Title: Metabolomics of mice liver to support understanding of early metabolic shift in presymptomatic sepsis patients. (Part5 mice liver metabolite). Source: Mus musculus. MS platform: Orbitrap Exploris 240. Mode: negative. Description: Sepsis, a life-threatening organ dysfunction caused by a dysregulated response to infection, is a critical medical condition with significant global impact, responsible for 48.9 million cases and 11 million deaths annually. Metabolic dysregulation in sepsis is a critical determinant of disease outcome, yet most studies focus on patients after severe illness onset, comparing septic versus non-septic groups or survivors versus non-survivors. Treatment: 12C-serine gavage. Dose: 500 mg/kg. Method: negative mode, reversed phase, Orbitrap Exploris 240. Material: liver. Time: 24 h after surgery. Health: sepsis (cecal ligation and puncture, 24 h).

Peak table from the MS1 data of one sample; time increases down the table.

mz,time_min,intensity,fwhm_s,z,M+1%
293.885,5.22,9.2e4,25,-,-
133.907,5.22,8.9e4,26,-,-
91.912,5.22,7.9e4,26,-,-
252.916,5.22,7.3e4,15,-,-
203.886,5.22,6.0e4,15,-,-
533.775,5.22,4.2e4,25,-,-
213.873,5.23,9.3e4,16,-,-
213.915,5.23,9.1e4,25,-,-
223.902,5.23,9.0e4,26,-,-
143.884,5.23,6.1e4,16,-,-
177.845,5.23,2.9e4,15,-,-
187.109,5.25,6.9e4,3,-,-
326.830,5.26,1.7e5,26,1,16
476.777,5.26,4.7e4,26,-,-
157.863,5.27,3.3e4,25,-,-
187.873,5.28,1.2e5,16,-,-
144.923,5.28,9.5e4,25,-,-
189.870,5.28,8.9e4,25,-,-
279.906,5.28,6.0e4,24,-,-
352.854,5.28,4.7e4,26,-,-
145.881,5.28,4.3e4,15,-,-
324.835,5.29,3.1e4,19,-,-
251.104,5.31,6.6e4,3,-,-
521.774,5.31,4.7e4,26,1,25
246.965,5.31,4.3e4,26,-,-
338.859,5.32,9.9e4,54,-,-
303.913,5.32,7.3e4,26,-,-
215.140,5.32,6.7e4,3,-,-
173.876,5.32,2.8e4,24,-,-
427.991,5.34,1.6e5,3,-,-
407.933,5.34,1.5e5,3,-,-
397.061,5.34,1.3e5,2,-,-
382.993,5.34,1.3e5,3,-,-
417.962,5.34,1.1e5,3,-,-
409.930,5.34,1.0e5,3,-,-
131.035,5.35,9.3e4,2,-,-
204.897,5.35,2.9e4,50,-,-
250.884,5.36,2.9e4,26,-,-
375.843,5.38,3.0e4,27,-,-
219.863,5.39,1.6e5,26,-,-
240.872,5.39,4.9e4,9,-,-
203.844,5.39,3.6e4,9,-,-
238.875,5.40,1.4e5,25,-,-
129.867,5.40,1.4e5,26,-,-
197.808,5.40,1.2e5,9,-,-
201.889,5.40,1.2e5,9,-,-
148.879,5.40,1.2e5,10,-,-
228.846,5.40,9.7e4,9,-,-
257.819,5.40,9.5e4,26,-,-
230.843,5.40,7.0e4,9,-,-
283.856,5.40,6.4e4,9,-,-
199.805,5.40,6.3e4,11,-,-
285.853,5.40,5.0e4,9,-,-
185.875,5.40,5.0e4,9,-,-
210.879,5.40,3.7e4,8,-,-
119.908,5.40,3.6e4,8,-,-
259.816,5.40,3.4e4,26,-,-
216.870,5.40,3.3e4,9,-,-
255.822,5.41,9.4e4,26,-,-
233.861,5.41,5.0e4,26,-,-
159.897,5.41,3.7e4,17,-,-
170.833,5.43,1.4e5,50,-,-
265.851,5.43,7.4e4,26,-,-
144.067,5.43,6.7e4,3,-,-
240.855,5.43,5.8e4,28,-,-
297.827,5.43,5.8e4,26,-,-
318.798,5.43,4.9e4,25,-,-
223.840,5.43,3.8e4,26,-,-
265.119,5.43,3.7e4,3,-,-
195.811,5.44,9.7e4,10,-,-
275.906,5.44,2.8e4,26,-,-
157.899,5.45,6.5e4,24,-,-
267.848,5.45,5.8e4,26,-,-
224.895,5.45,5.8e4,24,-,-
242.852,5.45,4.6e4,26,-,-
179.842,5.45,2.8e4,8,-,-
326.903,5.45,2.8e4,14,-,-
231.871,5.46,1.0e5,78,-,-
320.886,5.46,6.9e4,27,-,-
235.858,5.46,3.9e4,10,-,-
171.879,5.46,3.9e4,9,-,-
349.837,5.46,3.7e4,6,-,-
472.834,5.46,3.6e4,17,-,-
316.801,5.47,7.0e4,26,-,-
242.888,5.47,6.7e4,24,-,-
243.890,5.47,4.9e4,26,-,-
556.720,5.47,3.3e4,26,-,-
239.903,5.48,1.7e5,55,-,-
167.928,5.48,1.6e5,10,-,-
123.902,5.48,1.4e5,119,-,-
153.913,5.48,8.4e4,26,-,-
169.925,5.48,4.6e4,25,-,-
337.861,5.48,3.6e4,26,-,-
218.868,5.48,2.8e4,24,-,-
265.083,5.51,1.7e5,3,-,-
330.022,5.51,1.1e5,4,-,-
638.916,5.51,9.2e4,4,-,-
299.919,5.51,7.7e4,7,-,-
185.947,5.51,6.0e4,5,-,-
465.983,5.51,5.0e4,4,-,-
543.970,5.51,4.1e4,3,-,-
454.027,5.51,4.1e4,3,-,-
199.007,5.51,3.9e4,6,-,-
324.006,5.51,3.8e4,3,-,-
331.030,5.52,1.8e5,3,-,-
277.060,5.52,1.7e5,3,-,-
463.983,5.52,1.6e5,3,-,-
232.931,5.52,1.5e5,6,-,-
457.146,5.52,1.3e5,3,-,-
315.049,5.52,1.3e5,3,-,-
305.989,5.52,1.2e5,3,-,-
591.107,5.52,1.2e5,3,-,-
447.177,5.52,1.1e5,3,-,-
548.132,5.52,1.1e5,3,-,-
240.109,5.52,1.0e5,3,-,-
188.941,5.52,1.0e5,5,-,-
316.057,5.52,8.7e4,3,-,-
154.089,5.52,8.5e4,3,-,-
322.998,5.52,7.8e4,3,-,-
429.977,5.52,7.7e4,4,-,-
378.008,5.52,7.4e4,3,-,-
301.989,5.52,6.8e4,3,-,-
229.937,5.52,6.8e4,5,-,-
157.931,5.52,6.8e4,5,-,-
302.080,5.52,6.7e4,3,-,-
309.983,5.52,6.7e4,3,-,-
766.040,5.52,6.1e4,3,1,46
255.045,5.52,6.0e4,3,-,-
626.149,5.52,5.1e4,3,-,-
265.023,5.52,5.0e4,3,-,-
493.994,5.52,4.9e4,3,-,-
473.988,5.52,4.8e4,3,-,-
361.071,5.52,4.6e4,3,-,-
203.087,5.52,4.0e4,4,-,-
175.942,5.52,4.0e4,8,-,-
141.936,5.52,3.3e4,3,-,-
448.010,5.52,3.1e4,3,-,-
465.954,5.52,3.0e4,3,-,-
580.910,5.52,2.9e4,3,-,-
189.940,5.52,2.9e4,7,-,-
335.042,5.53,1.6e5,3,-,-
316.038,5.53,1.6e5,3,-,-
309.013,5.53,1.5e5,4,-,-
287.089,5.53,1.3e5,3,-,-
171.116,5.53,1.0e5,3,-,-
288.091,5.53,1.0e5,3,-,-
262.018,5.53,9.4e4,3,-,-
118.993,5.53,9.2e4,30,-,-
557.155,5.53,8.7e4,3,-,-
386.005,5.53,6.3e4,3,-,-
434.980,5.53,5.8e4,5,-,-
272.048,5.53,5.2e4,3,-,-
143.952,5.53,5.2e4,6,-,-
367.027,5.53,4.4e4,3,-,-
453.954,5.53,4.4e4,3,-,-
609.914,5.53,4.3e4,3,-,-
305.021,5.53,3.9e4,3,-,-
186.934,5.53,3.7e4,6,-,-
659.094,5.53,3.3e4,3,-,-
252.997,5.53,3.0e4,3,-,-
621.914,5.53,3.0e4,3,-,-
298.984,5.54,1.3e5,4,-,-
349.868,5.54,9.0e4,17,1,20
339.838,5.54,8.5e4,7,-,-
375.003,5.54,8.1e4,4,-,-
531.970,5.54,5.1e4,3,-,-
319.993,5.54,4.9e4,4,-,-
375.977,5.54,4.8e4,4,-,-
306.009,5.54,4.2e4,3,-,-
482.123,5.55,8.4e4,2,-,-
92.920,5.55,8.3e4,5,-,-
210.950,5.55,5.4e4,9,-,-
124.886,5.55,3.1e4,11,-,-
298.966,5.56,1.7e5,2,-,-
117.056,5.56,1.3e5,3,-,-
251.949,5.56,1.3e5,3,-,-
256.955,5.56,1.2e5,36,-,-
376.982,5.56,9.2e4,3,-,-
261.978,5.56,5.9e4,3,-,-
253.946,5.56,4.7e4,3,-,-
354.999,5.56,4.7e4,2,-,-
207.976,5.56,4.4e4,30,-,-
143.865,5.56,4.0e4,17,-,-
228.960,5.56,3.7e4,15,-,-
170.833,5.57,1.7e5,77,-,-
189.858,5.57,1.3e5,7,-,-
288.937,5.57,1.0e5,3,-,-
265.004,5.57,8.8e4,3,-,-
241.921,5.57,5.4e4,3,-,-
455.933,5.57,5.4e4,3,-,-
377.990,5.57,4.9e4,3,-,-
136.872,5.57,4.5e4,21,-,-
243.918,5.57,4.4e4,3,-,-
238.858,5.59,1.1e5,11,-,-
172.830,5.59,9.6e4,80,-,-
246.965,5.59,5.2e4,19,-,-
158.847,5.59,3.5e4,7,-,-
247.885,5.60,2.8e4,65,-,-
257.819,5.61,8.2e4,58,-,-
143.884,5.61,5.1e4,35,-,-
177.845,5.61,2.9e4,37,-,-
129.936,5.62,1.7e5,11,-,-
187.873,5.62,1.2e5,58,-,-
133.907,5.62,9.8e4,44,-,-
453.787,5.62,6.6e4,89,-,-
179.842,5.62,2.9e4,19,-,-
220.909,5.62,2.8e4,39,-,-
199.899,5.63,9.6e4,32,-,-
153.913,5.63,7.6e4,30,-,-
657.717,5.63,3.6e4,21,-,-
463.792,5.63,2.9e4,23,-,-
257.913,5.66,7.4e4,72,-,-
317.973,5.67,2.9e4,3,-,-
189.870,5.68,8.7e4,49,-,-
275.880,5.68,6.1e4,60,-,-
265.890,5.68,5.3e4,36,-,-
217.119,5.69,1.4e5,3,-,-
220.845,5.69,2.9e4,64,-,-
255.822,5.70,8.7e4,54,-,-
142.914,5.72,3.1e4,4,-,-
171.879,5.73,4.6e4,13,-,-
216.870,5.73,3.2e4,17,-,-
244.130,5.74,6.4e4,3,-,-
232.859,5.74,3.4e4,30,-,-
361.117,5.75,3.1e4,3,-,-
498.785,5.78,4.0e4,39,-,-
210.879,5.78,3.8e4,18,-,-
342.968,5.79,1.2e5,3,-,-
258.146,5.79,1.1e5,3,-,-
511.793,5.79,1.0e5,40,-,-
308.988,5.79,9.9e4,3,-,-
656.715,5.79,9.1e4,35,-,-
465.787,5.79,8.7e4,41,1,43
344.965,5.79,7.7e4,3,-,-
611.718,5.79,3.9e4,41,1,46
317.020,5.80,7.7e4,3,-,-
210.885,5.80,6.9e4,107,-,-
235.109,5.80,5.3e4,4,-,-
98.907,5.80,5.0e4,23,-,-
298.835,5.80,4.4e4,37,-,-
252.916,5.82,8.1e4,104,-,-
500.785,5.82,3.2e4,33,-,-
169.907,5.82,3.1e4,36,-,-
512.794,5.82,3.1e4,28,-,-
123.878,5.84,9.3e4,84,-,-
223.902,5.84,8.9e4,52,-,-
213.873,5.84,8.9e4,78,-,-
187.109,5.84,5.6e4,2,-,-
136.902,5.84,3.8e4,28,-,-
203.844,5.84,3.7e4,43,-,-
275.918,5.84,3.4e4,7,-,-
242.887,5.85,7.5e4,48,-,-
295.882,5.85,3.8e4,64,-,-
173.876,5.85,3.2e4,21,-,-
231.135,5.88,1.3e5,3,-,-
252.830,5.94,3.5e4,117,-,-
229.156,5.95,6.4e4,3,-,-
106.944,5.95,2.9e4,25,-,-
185.884,5.98,4.3e4,62,-,-
126.874,5.98,4.1e4,31,-,-
216.871,5.98,3.2e4,6,-,-
231.871,6.00,1.0e5,81,-,-
240.855,6.00,7.6e4,81,-,-
227.104,6.02,6.8e4,3,-,-
223.840,6.05,4.1e4,67,-,-
157.863,6.06,3.9e4,24,-,-
251.104,6.07,1.3e5,3,-,-
171.012,6.09,7.0e4,6,-,-
134.914,6.09,3.0e4,24,-,-
91.912,6.11,7.5e4,106,-,-
285.853,6.11,5.6e4,44,-,-
146.935,6.11,3.3e4,28,-,-
115.921,6.11,2.8e4,34,-,-
125.899,6.12,5.2e4,132,-,-
163.897,6.12,3.8e4,4,-,-
130.936,6.12,3.1e4,10,-,-
191.932,6.12,2.9e4,24,-,-
318.798,6.14,6.3e4,31,-,-
174.865,6.14,4.2e4,15,-,-
195.913,6.15,3.3e4,74,-,-
229.156,6.16,1.2e5,3,-,-
134.875,6.16,4.2e4,83,-,-
262.858,6.16,3.3e4,93,-,-
168.875,6.16,3.1e4,10,-,-
408.789,6.16,3.1e4,22,-,-
141.868,6.17,6.1e4,88,-,-
145.051,6.17,3.6e4,4,-,-
168.836,6.19,1.1e5,77,-,-
243.033,6.19,4.6e4,3,-,-
117.056,6.19,3.2e4,5,-,-
235.109,6.20,1.1e5,3,-,-
265.119,6.20,1.0e5,3,-,-
193.839,6.22,5.3e4,60,-,-
340.836,6.23,3.8e4,33,-,-
185.875,6.24,6.7e4,56,-,-
265.851,6.26,7.8e4,59,-,-
267.848,6.26,5.4e4,59,-,-
269.838,6.26,3.0e4,22,-,-
242.852,6.27,6.0e4,65,-,-
174.829,6.27,4.4e4,91,-,-
259.816,6.28,3.2e4,64,-,-
228.846,6.29,1.5e5,44,-,-
197.808,6.29,1.4e5,57,-,-
293.885,6.29,9.8e4,68,-,-
283.856,6.29,9.5e4,57,-,-
303.913,6.29,7.9e4,102,-,-
142.914,6.29,6.4e4,4,-,-
220.814,6.29,3.9e4,10,-,-
269.877,6.29,3.8e4,47,-,-
311.943,6.30,5.6e4,4,-,-
301.914,6.30,4.7e4,4,-,-
278.829,6.30,2.8e4,63,-,-
191.843,6.34,4.5e4,46,-,-
265.877,6.34,3.6e4,32,-,-
129.867,6.35,1.5e5,82,-,-
230.843,6.35,1.2e5,23,-,-
195.811,6.35,1.0e5,41,-,-
133.907,6.35,8.4e4,14,-,-
165.844,6.35,8.3e4,58,-,-
184.856,6.35,4.0e4,23,-,-
145.881,6.35,3.5e4,29,-,-
216.870,6.35,3.2e4,66,-,-
159.897,6.36,6.7e4,49,-,-
115.921,6.36,4.1e4,11,-,-
218.817,6.36,3.8e4,9,-,-
99.926,6.36,3.1e4,12,-,-
165.019,6.37,5.3e4,5,-,-
121.029,6.37,2.8e4,12,-,-
316.801,6.38,9.3e4,85,-,-
195.904,6.42,3.0e4,19,-,-
724.703,6.43,3.0e4,10,-,-
122.894,6.44,5.4e4,60,-,-
358.950,6.44,5.0e4,2,-,-
271.835,6.44,3.4e4,46,-,-
280.869,6.44,2.8e4,89,-,-
232.119,6.45,7.6e4,2,-,-
293.151,6.45,7.6e4,3,-,-
356.984,6.45,6.4e4,3,-,-
213.964,6.46,1.0e5,5,-,-
212.882,6.46,4.3e4,105,-,-
197.890,6.48,1.5e5,108,-,-
153.900,6.48,1.3e5,89,-,-
308.864,6.48,7.6e4,112,-,-
556.720,6.48,4.6e4,97,-,-
271.972,6.48,2.8e4,3,-,-
243.171,6.49,8.3e4,3,-,-
269.975,6.49,6.8e4,4,-,-
261.128,6.51,8.4e4,3,-,-
271.166,6.51,4.8e4,3,-,-
134.895,6.52,9.1e4,3,-,-
163.897,6.52,7.8e4,12,-,-
115.921,6.52,7.4e4,3,-,-
99.926,6.52,6.0e4,4,-,-
257.049,6.52,6.0e4,2,-,-
121.905,6.52,5.1e4,5,-,-
98.939,6.52,4.3e4,10,-,-
341.968,6.53,1.3e5,3,-,-
313.879,6.53,1.0e5,3,-,-
323.908,6.54,1.5e5,3,-,-
317.960,6.54,4.1e4,3,-,-
315.876,6.54,4.0e4,3,-,-
199.887,6.58,5.1e4,62,-,-
240.872,6.59,6.5e4,84,-,-
187.007,6.59,5.6e4,3,-,-
305.861,6.59,3.2e4,85,-,-
303.926,6.60,4.1e4,8,-,-
195.855,6.61,3.8e4,16,-,-
228.908,6.63,3.0e4,33,-,-
279.906,6.64,9.6e4,26,-,-
176.979,6.64,3.4e4,50,-,-
203.087,6.64,3.2e4,47,-,-
93.909,6.64,2.9e4,45,-,-
223.902,6.65,8.6e4,18,-,-
191.860,6.65,4.4e4,47,-,-
219.951,6.65,4.3e4,8,-,-
330.827,6.66,3.0e4,54,-,-
148.879,6.67,1.7e5,44,-,-
159.066,6.67,4.4e4,3,-,-
161.894,6.67,3.3e4,14,-,-
233.861,6.68,1.3e5,67,-,-
157.899,6.68,1.3e5,88,-,-
193.857,6.68,4.4e4,48,-,-
216.864,6.68,4.4e4,59,-,-
281.902,6.68,3.5e4,44,-,-
214.880,6.69,3.7e4,55,-,-
130.875,6.70,4.8e4,58,-,-
180.879,6.70,3.5e4,29,-,-
166.833,6.70,3.0e4,48,-,-
210.867,6.72,6.5e4,68,-,-
281.863,6.74,2.8e4,60,-,-
121.029,6.75,7.6e4,5,-,-
245.887,6.75,6.9e4,53,-,-
401.240,6.75,5.0e4,4,-,-
611.717,6.75,3.2e4,11,-,-
235.858,6.76,9.1e4,55,-,-
554.720,6.76,7.5e4,105,-,-
207.012,6.76,6.6e4,3,-,-
155.897,6.76,4.8e4,63,-,-
224.909,6.76,2.9e4,89,-,-
214.867,6.77,6.4e4,47,-,-
